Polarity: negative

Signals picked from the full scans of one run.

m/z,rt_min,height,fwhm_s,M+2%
1151.014,5.97,1.2e2,5,-
572.018,5.97,1.2e2,5,-
1055.118,5.97,9.8e1,5,-
1045.109,5.97,9.6e1,5,-
1149.000,5.97,7.9e1,4,-
1057.127,5.97,7.6e1,5,-
607.977,5.97,7.5e1,4,-
961.219,5.97,6.0e1,4,-
1150.029,5.97,5.8e1,4,-
617.984,5.97,5.6e1,4,-
1067.026,5.97,5.4e1,5,-
669.907,5.97,4.4e1,5,-
1211.938,5.97,4.3e1,5,-
666.913,5.97,4.2e1,5,-
667.905,5.97,4.2e1,5,-
492.090,5.99,9.9e2,9,23
532.016,5.99,6.8e2,6,63
578.018,5.99,5.1e2,7,60
478.568,5.99,1.5e2,5,-
677.911,5.99,1.3e2,4,-
399.989,5.99,1.1e2,4,-
582.015,5.99,7.9e1,4,-
671.900,5.99,6.9e1,6,-
401.985,5.99,6.6e1,5,-
495.088,5.99,4.8e1,7,-
681.932,6.00,2.3e2,8,-
676.903,6.00,7.7e1,6,-
724.919,6.00,5.3e1,5,-
720.917,6.00,4.7e1,4,-
240.855,6.09,3.8e1,8,-
789.234,6.16,3.7e2,7,16
551.158,6.17,3.2e2,6,-
845.156,6.17,1.2e2,6,-
302.775,6.17,6.4e1,34,-
993.060,6.17,5.1e1,4,-
935.130,6.17,4.8e1,5,-
306.063,6.21,6.3e1,5,-
300.781,6.22,4.3e1,17,-
161.887,6.26,1.0e2,380,-
307.772,6.29,5.0e1,23,-
305.774,6.33,5.5e1,67,-
437.225,6.34,6.4e1,15,-
300.773,6.45,4.1e1,14,-
307.775,6.50,4.9e1,20,-
789.231,6.51,8.3e1,7,-
240.857,6.51,4.1e1,26,-
308.772,6.56,5.0e1,23,-
146.893,6.56,4.7e1,52,-
160.886,6.58,1.4e2,455,-
302.773,6.60,6.9e1,20,-
300.780,6.60,3.8e1,9,-
444.120,6.70,9.8e1,5,-
506.095,6.70,6.9e1,5,-
164.887,6.80,1.2e2,463,-
444.125,6.82,1.3e2,6,-
444.120,6.84,1.6e2,5,-
651.100,6.84,4.2e1,10,-
479.233,6.85,5.0e2,10,9
579.139,6.85,6.8e1,9,-
437.222,6.85,6.7e1,9,-
581.137,6.85,3.9e1,8,-
407.073,6.92,1.0e2,6,-
158.886,6.97,9.2e1,291,-
240.857,6.97,3.9e1,17,-
305.776,6.99,5.0e1,57,-
307.778,7.01,4.0e1,12,-
302.777,7.04,6.0e1,41,-
393.090,7.21,5.5e1,11,-
306.770,7.28,6.3e1,7,-
146.896,7.28,4.3e1,9,-
393.095,7.31,7.3e1,13,-
565.265,7.36,1.0e2,9,-
306.770,7.40,5.7e1,8,-
493.247,7.43,8.1e1,15,-
146.891,7.45,4.2e1,13,-
304.773,7.47,7.0e1,21,-
302.771,7.50,5.7e1,13,-
310.771,7.52,3.9e1,7,-
303.775,7.55,4.1e1,11,-
159.887,7.58,1.2e2,210,-
146.894,7.64,4.9e1,17,-
304.777,7.65,5.3e1,8,-
307.769,7.70,4.7e1,13,-
307.775,7.72,4.6e1,52,-
240.859,7.89,3.8e1,15,-
302.772,7.94,6.1e1,13,-
308.772,8.09,4.1e1,22,-
146.893,8.23,5.6e1,34,-
144.891,8.26,5.0e1,131,-
306.777,8.38,6.2e1,16,-
305.772,8.40,4.6e1,23,-
304.775,8.50,5.8e1,48,-
308.776,8.60,4.2e1,18,-
144.891,8.66,4.4e1,6,-
308.769,8.67,4.7e1,16,-
306.774,8.69,5.0e1,12,-
306.770,8.79,4.1e1,13,-
305.775,8.83,4.3e1,26,-
270.855,8.88,4.5e1,19,-
202.889,8.98,4.8e1,26,-
